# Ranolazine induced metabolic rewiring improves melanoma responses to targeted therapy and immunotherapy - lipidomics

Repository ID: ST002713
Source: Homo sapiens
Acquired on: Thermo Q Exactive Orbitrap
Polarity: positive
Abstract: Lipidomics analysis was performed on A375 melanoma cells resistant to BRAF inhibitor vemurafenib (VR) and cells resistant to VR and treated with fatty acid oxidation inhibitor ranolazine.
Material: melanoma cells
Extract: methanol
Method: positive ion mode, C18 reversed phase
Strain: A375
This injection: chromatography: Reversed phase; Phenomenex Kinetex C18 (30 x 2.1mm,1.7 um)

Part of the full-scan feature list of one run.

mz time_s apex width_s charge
379.2134 265 3.8e4 57 -
217.1226 265 3.7e4 57 -
544.3854 265 3.3e4 37 -
414.2341 266 3.9e4 52 -
372.2016 266 3.7e4 39 -
274.1652 268 9.4e4 101 -
522.2919 268 4.1e4 59 -
254.1391 268 4.1e4 61 -
335.1897 268 3.6e4 42 -
316.2124 268 3.6e4 14 -
353.2692 268 3.6e4 21 -
257.1387 269 1.1e5 70 -
276.1447 269 8.1e4 68 -
313.1651 269 8.0e4 69 -
306.1552 269 7.1e4 65 -
265.1802 269 5.1e4 65 -
313.1801 269 4.3e4 59 -
170.0895 269 4.1e4 63 -
781.5730 269 3.9e4 30 -
248.1496 269 3.8e4 46 -
318.1553 269 3.8e4 43 -
276.1809 269 3.7e4 22 -
198.1129 269 3.6e4 59 -
170.1542 269 3.6e4 39 -
125.0964 269 3.6e4 42 -
387.1808 269 3.4e4 22 -
282.1705 269 3.3e4 10 -
562.3598 269 3.2e4 18 -
494.2970 269 3.1e4 7 -
301.2013 269 2.9e4 16 -
290.1602 270 2.5e5 102 -
199.0968 270 1.1e5 69 -
247.0511 270 1.0e5 66 -
281.1751 270 7.6e4 66 -
367.2121 270 6.1e4 65 -
173.1176 270 6.0e4 66 -
343.2123 270 5.2e4 64 -
390.2491 270 4.6e4 60 -
228.1235 270 4.0e4 40 -
500.3589 270 3.6e4 42 -
548.3440 270 3.4e4 22 -
520.2766 270 3.4e4 12 -
379.3212 270 3.2e4 9 -
256.1547 270 3.2e4 13 -
550.3229 270 3.2e4 16 -
400.2322 270 3.2e4 8 -
383.2434 271 5.7e4 63 -
331.1758 271 5.6e4 64 -
362.1813 271 5.3e4 63 -
127.1233 271 4.7e4 66 -
478.2659 271 4.6e4 63 -
125.0600 271 4.2e4 57 -
506.3337 271 3.6e4 20 -
275.1493 271 3.6e4 40 -
266.1391 271 3.5e4 29 -
207.1020 273 5.4e4 65 -
474.2701 273 4.4e4 64 -
216.1235 273 4.0e4 60 -
326.1966 273 3.4e4 23 -
546.3297 273 3.1e4 14 -
349.2021 273 3.0e4 9 -
373.1865 274 3.8e4 60 -
428.2498 274 3.3e4 25 -
314.1601 274 3.3e4 14 -
450.2343 274 3.2e4 10 -
203.0918 275 2.9e4 18 -
454.2654 277 4.4e4 9 -
530.3342 277 3.8e4 40 -
548.3072 277 3.5e4 14 -
340.1968 277 3.4e4 23 -
255.1231 278 7.9e4 68 -
360.2010 278 5.3e4 65 -
268.9987 278 5.1e4 38 -
413.2175 278 4.2e4 60 -
402.2121 278 3.7e4 53 -
534.3285 278 3.6e4 25 -
350.1815 278 3.5e4 53 -
367.2487 279 3.7e4 42 -
414.2853 279 3.6e4 55 -
442.3161 279 3.4e4 27 -
297.2066 279 3.3e4 21 -
285.2062 279 3.1e4 14 -
290.0819 281 5.9e4 56 -
285.1336 281 5.1e4 66 -
259.1544 281 4.5e4 64 -
214.1077 281 3.7e4 8 -
365.1965 281 3.5e4 52 -
458.3483 281 3.1e4 5 -
472.2915 282 3.4e4 13 -
321.1701 282 3.4e4 30 -
327.1437 283 3.1e4 8 -
377.1967 284 1.0e5 70 -
264.1446 284 4.9e4 60 -
215.0918 284 3.8e4 53 -
274.1289 284 3.6e4 8 -
180.1021 286 3.4e5 12 -
210.1339 286 2.1e5 39 -
343.2958 286 1.3e5 10 -
212.0590 286 9.8e4 6 -
332.3315 286 7.6e4 8 -
